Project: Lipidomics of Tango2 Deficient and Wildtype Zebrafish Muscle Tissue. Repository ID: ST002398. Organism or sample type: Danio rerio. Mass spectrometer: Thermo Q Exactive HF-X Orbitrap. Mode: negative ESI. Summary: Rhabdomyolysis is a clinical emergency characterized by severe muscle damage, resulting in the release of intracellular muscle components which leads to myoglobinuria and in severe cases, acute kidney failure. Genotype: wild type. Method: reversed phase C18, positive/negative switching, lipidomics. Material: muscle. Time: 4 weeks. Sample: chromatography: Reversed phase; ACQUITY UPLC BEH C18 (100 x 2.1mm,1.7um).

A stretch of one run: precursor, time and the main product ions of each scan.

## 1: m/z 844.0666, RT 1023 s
60.9438 (92)
60.9471 (100)
78.9583 (50)
411.7835 (43)
702.0150 (82)
844.0765 (81)

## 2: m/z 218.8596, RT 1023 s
61.9875 (15)
129.8665 (19)
132.9900 (24)
135.0246 (17)
142.8974 (19)
142.9930 (12)
158.8928 (24)
160.8418 (100)
170.9873 (37)
172.8815 (12)
174.9897 (95)
175.0369 (19)
178.9924 (50)
190.9911 (29)
198.9817 (45)
198.9994 (87)
201.8346 (28)

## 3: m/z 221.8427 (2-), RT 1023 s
60.6954 (2)
115.9194 (1)
118.8987 (1)
121.0284 (1)
134.8946 (1)
145.8971 (1)
147.9015 (1)
154.9916 (1)
161.8933 (1)
162.8386 (18)
176.8365 (5)
176.9046 (1)
177.0343 (1)
177.9126 (1)
186.8717 (1)
203.8319 (2)
203.8755 (1)
204.8826 (1)
216.7153 (2)
216.7424 (3)
219.8435 (1)
221.8425 (100)

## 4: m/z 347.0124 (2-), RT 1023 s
57.6521 (2)
60.6939 (3)
84.0775 (2)
88.0057 (2)
88.6015 (2)
216.7207 (18)
226.5716 (2)
234.5197 (2)
236.2173 (2)
240.9908 (3)
278.9838 (3)
307.0048 (9)
327.0070 (27)
345.0180 (3)
347.0120 (100)

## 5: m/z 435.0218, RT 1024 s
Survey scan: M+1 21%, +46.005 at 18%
60.9448 (1)
60.9480 (1)
152.9948 (1)
301.7087 (1)
307.0007 (1)
327.0068 (3)
347.0137 (2)
367.0197 (1)
395.0099 (1)
415.0215 (2)
435.0233 (100)

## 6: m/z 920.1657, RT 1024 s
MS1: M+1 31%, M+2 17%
90.8813 (42)
219.0299 (87)
219.0546 (83)
323.7614 (40)
334.2152 (39)
390.7087 (42)
753.4385 (44)
920.1611 (100)

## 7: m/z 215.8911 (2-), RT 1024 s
57.2834 (3)
60.9450 (3)
60.9480 (3)
61.9870 (3)
93.2778 (3)
125.8725 (100)
126.8800 (8)
132.4687 (2)
156.8949 (5)
157.8626 (33)
195.9904 (3)
209.5326 (3)
218.8381 (3)
219.0104 (3)
219.0376 (6)

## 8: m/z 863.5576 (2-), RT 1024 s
60.8737 (18)
65.3056 (7)
113.6327 (8)
117.3648 (6)
134.5921 (7)
156.7833 (7)
213.0149 (10)
215.2233 (100)
294.1884 (7)
803.9774 (7)

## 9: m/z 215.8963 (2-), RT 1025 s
58.0604 (2)
60.8585 (5)
60.8615 (6)
74.0683 (3)
125.8725 (100)
126.8805 (7)
127.8688 (4)
157.8626 (32)
185.7203 (2)
192.2774 (3)
225.9199 (3)
226.3839 (3)

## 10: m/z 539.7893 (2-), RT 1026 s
60.9505 (16)
60.9536 (20)
102.9478 (40)
118.9431 (31)
146.9383 (100)
174.8782 (36)
187.9413 (67)
190.9284 (56)
215.2270 (21)
215.2544 (67)
215.2898 (91)
215.3188 (24)
215.3734 (16)
218.8682 (34)
236.8791 (38)
241.7476 (19)
275.0371 (18)
280.8696 (69)
301.7013 (40)
352.8538 (23)
519.0187 (17)
520.0168 (18)

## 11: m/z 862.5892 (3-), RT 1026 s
215.3070 (100)
301.6610 (20)
435.0221 (11)
541.2241 (8)

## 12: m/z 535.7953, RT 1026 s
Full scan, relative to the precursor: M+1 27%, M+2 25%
60.0617 (10)
87.9242 (15)
99.9247 (32)
111.0523 (10)
146.9383 (17)
187.9405 (12)
199.8518 (20)
215.1897 (39)
215.2159 (100)
218.1534 (11)
321.8724 (21)
329.7873 (95)
333.8171 (16)
351.8293 (21)
403.7884 (13)
405.8031 (17)
434.8075 (15)

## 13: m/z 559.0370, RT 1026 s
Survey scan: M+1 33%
215.1965 (18)
286.2937 (1)
433.0575 (1)
477.7017 (1)
539.0282 (3)
559.0361 (100)

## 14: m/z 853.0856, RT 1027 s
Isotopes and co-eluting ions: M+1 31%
60.9438 (16)
60.9468 (19)
213.0139 (29)
300.7339 (9)
379.9650 (9)
432.7157 (10)
671.4982 (10)
701.9324 (10)
704.1910 (9)
723.5219 (11)
837.7494 (10)
853.0869 (100)

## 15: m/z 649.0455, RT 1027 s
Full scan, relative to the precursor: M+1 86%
60.9453 (2)
213.0142 (2)
270.2777 (1)
301.7105 (2)
323.1419 (1)
347.0119 (2)
349.2767 (1)
365.7190 (1)
367.0196 (2)
435.0231 (19)
580.0482 (3)
629.0349 (3)
649.0465 (100)

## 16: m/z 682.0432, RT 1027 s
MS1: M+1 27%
92.9950 (4)
134.9187 (2)
143.0106 (24)
158.1196 (3)
161.8222 (3)
213.0146 (44)
229.0114 (7)
238.8604 (3)
239.0110 (6)
356.0201 (3)
453.0333 (100)
463.6906 (3)
650.0511 (7)
682.0439 (52)

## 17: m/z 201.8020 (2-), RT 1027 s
159.8934 (22)
164.8357 (100)
166.8327 (30)
201.8019 (80)

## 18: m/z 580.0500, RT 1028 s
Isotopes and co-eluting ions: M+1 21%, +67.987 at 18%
316.9332 (1)
367.0360 (10)
471.0365 (1)
491.0460 (1)
559.0370 (2)
560.0424 (2)
580.0503 (100)

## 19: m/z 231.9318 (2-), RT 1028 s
84.9378 (26)
85.9456 (7)
99.9249 (93)
100.9326 (35)
113.9408 (12)
115.9198 (67)
116.9277 (62)
127.8695 (30)
128.9277 (7)
129.9355 (31)
141.9361 (7)
142.9436 (30)
143.9511 (46)
144.9228 (26)
147.9466 (14)
157.9308 (13)
159.8598 (9)
175.9414 (100)
186.9338 (49)
187.9417 (71)
218.6289 (11)
218.9242 (11)

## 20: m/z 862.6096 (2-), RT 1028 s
60.5934 (38)
78.2237 (25)
83.6812 (25)
152.2452 (25)
174.2694 (22)
213.0141 (42)
219.0600 (100)
233.4998 (24)
366.6310 (24)
368.5825 (25)
571.9296 (24)

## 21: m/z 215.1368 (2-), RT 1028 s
60.9445 (4)
60.9475 (5)
78.5793 (4)
84.9870 (4)
116.9946 (5)
122.8931 (5)
125.8725 (100)
126.8797 (7)
128.9949 (9)
157.8625 (25)
159.0426 (8)
166.9927 (21)
167.0060 (5)
170.8701 (5)
171.1011 (4)
182.8586 (32)
189.8358 (4)
194.9876 (42)
195.0062 (8)
197.1173 (6)
219.0372 (6)
219.0745 (7)

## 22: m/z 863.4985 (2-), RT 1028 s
60.9425 (91)
70.3744 (46)
96.1947 (39)
99.8072 (52)
176.9235 (40)
213.0143 (47)
301.6556 (100)
327.9841 (52)
543.1094 (40)
701.7296 (74)
878.0288 (42)

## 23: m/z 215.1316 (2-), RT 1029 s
60.3757 (3)
78.5696 (3)
116.9949 (5)
125.8724 (100)
126.8803 (10)
128.9953 (11)
137.0053 (3)
140.2403 (3)
153.1286 (7)
157.8625 (28)
159.0422 (8)
166.9924 (20)
182.8588 (26)
194.9879 (37)
195.0063 (8)
197.1185 (7)
215.1288 (15)
219.0478 (7)
219.0741 (13)
223.8890 (3)

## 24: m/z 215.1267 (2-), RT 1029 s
50.2676 (4)
60.9438 (6)
60.9468 (9)
74.5465 (4)
92.3203 (5)
116.9949 (7)
125.8725 (100)
126.8801 (8)
128.9953 (8)
153.1282 (10)
157.8625 (34)
159.0424 (8)
166.9916 (22)
182.8599 (50)
194.9873 (40)
195.0058 (9)
197.1173 (5)
210.9389 (4)
215.1287 (15)

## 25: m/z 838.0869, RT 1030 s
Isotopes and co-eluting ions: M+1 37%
60.9465 (51)
78.9578 (25)
152.9955 (48)
164.0703 (22)
283.2632 (36)
298.8795 (27)
439.5305 (29)
701.9105 (36)
838.0814 (100)

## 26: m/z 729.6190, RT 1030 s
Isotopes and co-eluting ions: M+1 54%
51.9124 (32)
57.9689 (31)
60.9432 (60)
60.9465 (100)
78.9581 (82)
81.0593 (31)
92.1153 (32)
176.7858 (36)
293.0183 (33)
318.0414 (37)
413.0488 (35)
519.6232 (38)
701.8356 (59)
723.2894 (38)

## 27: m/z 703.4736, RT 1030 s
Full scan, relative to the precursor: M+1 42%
60.9420 (39)
78.9580 (100)
160.8449 (15)
239.2382 (92)
365.1498 (17)
375.2309 (64)
701.9116 (20)

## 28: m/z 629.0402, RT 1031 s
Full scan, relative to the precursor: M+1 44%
60.9462 (3)
86.1208 (1)
203.1460 (1)
244.9831 (1)
301.7101 (2)
347.0112 (1)
416.0304 (1)
481.0111 (2)
575.1050 (1)
609.0341 (3)
629.0395 (100)

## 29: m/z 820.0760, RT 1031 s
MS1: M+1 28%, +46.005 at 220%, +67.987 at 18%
218.9626 (60)
510.7122 (14)
539.2277 (12)
597.0630 (13)
820.0773 (100)

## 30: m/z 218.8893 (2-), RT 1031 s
60.8130 (19)
61.9873 (12)
78.5689 (8)
127.8694 (9)
129.8668 (10)
132.9897 (16)
142.8977 (17)
142.9916 (10)
154.9918 (11)
157.7422 (8)
158.8925 (20)
159.8928 (20)
160.8414 (74)
170.9870 (36)
174.9894 (52)
175.0370 (16)
178.9921 (35)
190.9918 (29)
198.9815 (37)
199.0001 (59)
201.8340 (15)
215.5500 (100)

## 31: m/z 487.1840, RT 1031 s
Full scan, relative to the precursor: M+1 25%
73.0397 (72)
85.0398 (13)
217.2348 (9)
217.2601 (41)
259.1065 (100)
322.9908 (8)
364.0279 (6)
426.9895 (9)
487.1847 (67)

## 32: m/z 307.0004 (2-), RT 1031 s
60.6631 (3)
96.9591 (4)
106.3867 (2)
116.9950 (3)
122.7230 (2)
190.9937 (2)
204.4580 (2)
216.9879 (2)
217.2241 (2)
217.2500 (12)
236.3963 (2)
240.9885 (3)
246.9982 (3)
251.2182 (2)
265.1491 (3)
266.9882 (7)
278.9887 (3)
286.9914 (28)
296.8224 (2)
307.0002 (100)
327.9731 (2)

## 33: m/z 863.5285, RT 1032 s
60.9465 (96)
88.8964 (36)
124.0194 (36)
213.0149 (83)
301.7074 (100)
435.0242 (40)
502.9180 (34)
702.1396 (47)
702.2579 (48)
763.3857 (36)

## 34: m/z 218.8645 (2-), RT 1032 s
60.9441 (23)
60.9469 (18)
70.7364 (15)
99.5860 (13)
129.8666 (18)
132.9905 (23)
135.0242 (17)
142.9922 (14)
154.9941 (16)
157.8851 (15)
158.8933 (26)
159.8938 (16)
160.8415 (98)
170.9877 (50)
172.8837 (14)
174.9895 (100)
175.0371 (30)
178.9927 (49)
186.8897 (16)
190.9927 (37)
198.9820 (73)
198.9991 (69)

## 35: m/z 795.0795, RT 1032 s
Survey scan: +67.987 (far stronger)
60.9512 (48)
120.9159 (22)
136.9103 (24)
173.9336 (20)
213.0154 (31)
314.8315 (24)
554.1112 (28)
554.4550 (25)
562.4070 (23)
708.1912 (43)
708.3403 (51)
795.0811 (100)

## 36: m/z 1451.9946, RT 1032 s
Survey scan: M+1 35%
138.0869 (27)
152.9951 (76)
238.8005 (28)
279.2313 (100)
281.2466 (94)
353.1949 (29)
708.3743 (76)
867.5911 (34)
879.2899 (34)

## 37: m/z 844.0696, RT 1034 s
60.9451 (100)
100.9259 (41)
169.9376 (46)
329.8411 (50)
544.6444 (45)
563.1614 (43)
701.4698 (70)

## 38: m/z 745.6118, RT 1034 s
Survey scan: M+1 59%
70.9128 (13)
78.9581 (29)
152.9955 (40)
166.1431 (16)
192.8840 (12)
218.9399 (62)
281.2501 (100)
282.2567 (16)
431.4154 (15)
496.4625 (16)

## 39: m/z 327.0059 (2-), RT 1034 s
56.4307 (1)
57.8060 (1)
60.1699 (1)
60.6792 (2)
63.2324 (1)
65.8558 (1)
66.3969 (1)
77.3955 (1)
100.6858 (1)
105.2427 (1)
216.9651 (12)
238.8828 (1)
240.9881 (2)
242.9867 (1)
266.9864 (2)
278.9861 (2)
283.2436 (2)
286.9912 (10)
301.7093 (1)
307.0011 (26)
327.0054 (100)

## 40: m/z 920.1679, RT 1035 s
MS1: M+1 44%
215.8971 (100)
301.7050 (16)
740.7933 (10)
920.1710 (22)

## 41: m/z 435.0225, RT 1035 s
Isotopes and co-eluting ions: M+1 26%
152.9947 (1)
218.8932 (2)
306.9975 (1)
327.0068 (3)
347.0125 (2)
374.9911 (1)
395.0062 (1)
415.0135 (2)
435.0233 (100)

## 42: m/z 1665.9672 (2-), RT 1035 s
143.5042 (26)
217.0941 (25)
222.6975 (28)
301.6535 (100)
648.1018 (26)
712.2791 (100)
1134.8048 (29)
1446.0333 (30)

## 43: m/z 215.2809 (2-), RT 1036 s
60.2096 (3)
60.5922 (5)
70.6195 (3)
75.2059 (3)
84.6881 (3)
116.9945 (4)
125.8725 (100)
126.8803 (9)
128.9953 (6)
146.2020 (3)
153.1279 (5)
157.8622 (31)
159.0422 (7)
166.9924 (17)
167.0074 (3)
170.8707 (5)
182.8598 (28)
194.9875 (27)
195.0061 (6)
197.1181 (5)
213.3711 (3)
219.0635 (14)

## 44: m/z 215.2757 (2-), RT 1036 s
53.8443 (3)
61.9875 (3)
84.2825 (3)
95.9599 (3)
99.2476 (3)
116.9949 (5)
125.8724 (100)
126.8804 (7)
128.9946 (7)
152.0004 (3)
153.1268 (3)
157.8626 (30)
159.0418 (8)
166.9921 (12)
170.8694 (3)
175.0008 (4)
182.8598 (25)
194.9871 (23)
195.0068 (7)
204.1347 (3)
219.0443 (6)
219.0699 (8)

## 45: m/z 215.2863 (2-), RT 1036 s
51.4418 (3)
54.2482 (3)
60.5929 (6)
63.8803 (2)
70.4444 (3)
72.7632 (3)
84.5721 (4)
97.4102 (3)
116.9947 (4)
125.8724 (100)
126.8807 (9)
128.9953 (7)
133.3207 (3)
153.1279 (6)
157.8627 (31)
159.0416 (7)
166.9920 (14)
167.0082 (3)
182.8591 (21)
194.9875 (23)
195.0065 (6)
219.0405 (12)

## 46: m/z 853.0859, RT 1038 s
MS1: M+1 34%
60.9443 (11)
163.1246 (7)
213.0150 (19)
451.3933 (7)
566.0118 (6)
589.2335 (7)
674.7661 (6)
701.3508 (8)
703.2042 (7)
853.0903 (100)

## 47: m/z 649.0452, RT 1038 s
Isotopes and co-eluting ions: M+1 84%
60.9442 (2)
60.9472 (2)
115.8533 (1)
117.1281 (1)
177.0742 (1)
213.0140 (3)
347.0131 (3)
354.7394 (1)
367.0163 (2)
379.0160 (1)
387.0247 (1)
434.0252 (1)
435.0234 (20)
468.3905 (1)
481.0053 (1)
501.0071 (1)
580.0488 (2)
629.0414 (4)
649.0461 (100)

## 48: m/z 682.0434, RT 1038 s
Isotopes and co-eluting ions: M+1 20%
50.9121 (2)
92.9949 (4)
138.0822 (3)
143.0107 (25)
213.0144 (40)
229.0079 (3)
239.0123 (6)
277.0007 (4)
329.8793 (3)
383.0295 (3)
403.0349 (3)
405.0335 (3)
453.0335 (100)
523.2935 (3)
650.0544 (10)
682.0435 (47)

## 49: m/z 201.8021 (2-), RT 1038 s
141.8680 (2)
159.8933 (34)
164.8357 (100)
166.8328 (30)
201.8019 (82)
219.8454 (3)

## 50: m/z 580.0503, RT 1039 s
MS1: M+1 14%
60.8969 (1)
60.9457 (1)
60.9486 (1)
215.0063 (1)
215.0875 (1)
215.1205 (5)
215.1539 (1)
215.1825 (1)
241.2003 (1)
347.0302 (1)
367.0356 (9)
453.7708 (1)
471.0261 (1)
491.0460 (2)
511.0494 (1)
540.0305 (1)
559.0358 (1)
560.0452 (2)
580.0502 (100)

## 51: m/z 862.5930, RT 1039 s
138.1540 (42)
213.0147 (100)
301.7042 (48)

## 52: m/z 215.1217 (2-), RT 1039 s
60.8730 (11)
68.9950 (4)
81.2194 (4)
94.9841 (4)
116.9941 (6)
125.8725 (100)
126.8802 (5)
128.9951 (11)
153.1274 (6)
157.8625 (31)
159.0423 (9)
166.9923 (24)
170.8714 (4)
171.1028 (5)
182.8589 (35)
193.6687 (4)
194.9878 (42)
195.0062 (7)
197.1172 (7)

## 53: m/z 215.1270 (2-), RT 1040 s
56.2200 (4)
60.5925 (6)
78.9177 (4)
98.4637 (4)
99.9250 (5)
116.9947 (6)
117.1850 (4)
125.8724 (100)
126.8803 (8)
128.9952 (12)
153.1279 (6)
157.8626 (29)
159.0427 (8)
164.9958 (4)
166.9921 (20)
167.0085 (5)
182.8595 (37)
194.9870 (39)
195.0061 (10)
215.1288 (16)
219.0518 (10)
219.0765 (7)

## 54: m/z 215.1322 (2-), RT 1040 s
54.5223 (3)
59.2355 (3)
60.9469 (5)
60.9501 (5)
70.2684 (3)
94.7569 (3)
116.9946 (7)
122.8933 (4)
124.6818 (3)
125.8725 (100)
126.8810 (8)
128.9951 (6)
153.1276 (4)
157.8625 (35)
159.0423 (5)
166.9921 (18)
182.8589 (24)
194.9872 (31)
195.0066 (6)
197.1178 (7)
215.1286 (12)
219.0566 (7)

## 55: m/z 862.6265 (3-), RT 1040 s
226.7920 (33)
259.1015 (31)
301.7038 (100)
435.0248 (41)
503.0241 (30)
702.1962 (60)
742.8782 (31)
1769.5786 (33)

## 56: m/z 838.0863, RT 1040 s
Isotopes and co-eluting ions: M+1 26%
115.8913 (21)
152.9954 (40)
279.8570 (23)
283.2656 (28)
301.8564 (23)
474.2259 (26)
489.8651 (30)
808.1790 (25)
838.0771 (100)

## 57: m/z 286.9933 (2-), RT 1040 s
57.7500 (2)
60.6082 (2)
60.6459 (3)
148.3164 (2)
153.2748 (2)
203.1480 (2)
216.9888 (3)
217.5461 (14)
226.9933 (5)
236.9943 (7)
246.9989 (7)
266.9849 (26)
286.9923 (100)
305.0007 (2)

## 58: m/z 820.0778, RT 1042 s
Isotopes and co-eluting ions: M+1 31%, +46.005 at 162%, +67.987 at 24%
60.9474 (10)
60.9504 (10)
67.8878 (5)
131.8261 (5)
152.9940 (6)
209.2560 (6)
215.0008 (90)
255.2606 (6)
669.9367 (6)
755.0953 (6)
820.0741 (100)

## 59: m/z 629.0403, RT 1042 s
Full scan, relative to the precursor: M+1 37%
218.9738 (3)
301.7012 (1)
461.0054 (1)
501.0181 (1)
609.0383 (2)
629.0397 (100)

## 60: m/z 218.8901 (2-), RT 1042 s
60.9455 (24)
85.7156 (10)
89.5228 (10)
127.8697 (18)
130.8867 (11)
132.9901 (17)
142.8977 (11)
152.9951 (12)
154.9921 (21)
157.8852 (15)
158.8927 (28)
159.8932 (13)
160.8419 (100)
170.9868 (44)
174.9899 (72)
175.0382 (17)
178.9931 (44)
186.8877 (16)
190.9925 (25)
198.9812 (58)
198.9998 (39)
201.8356 (26)

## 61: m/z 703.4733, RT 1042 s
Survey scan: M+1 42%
60.9443 (34)
60.9473 (25)
63.0289 (16)
78.9579 (94)
239.2378 (100)
301.7093 (32)
375.2341 (82)
438.7727 (16)
445.5020 (16)
701.2880 (27)
701.4167 (13)
701.4633 (13)

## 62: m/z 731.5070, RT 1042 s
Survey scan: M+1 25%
60.9426 (45)
78.9581 (100)
107.0543 (24)
173.9087 (20)
265.2561 (25)
267.2709 (98)
335.8998 (24)
348.8288 (26)
403.2619 (85)
701.3573 (27)

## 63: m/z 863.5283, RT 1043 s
60.9450 (100)
118.1434 (49)
121.8414 (44)
153.1173 (46)
193.9791 (48)
213.0139 (80)
242.2155 (47)
413.6758 (57)
502.7142 (50)
701.6893 (85)
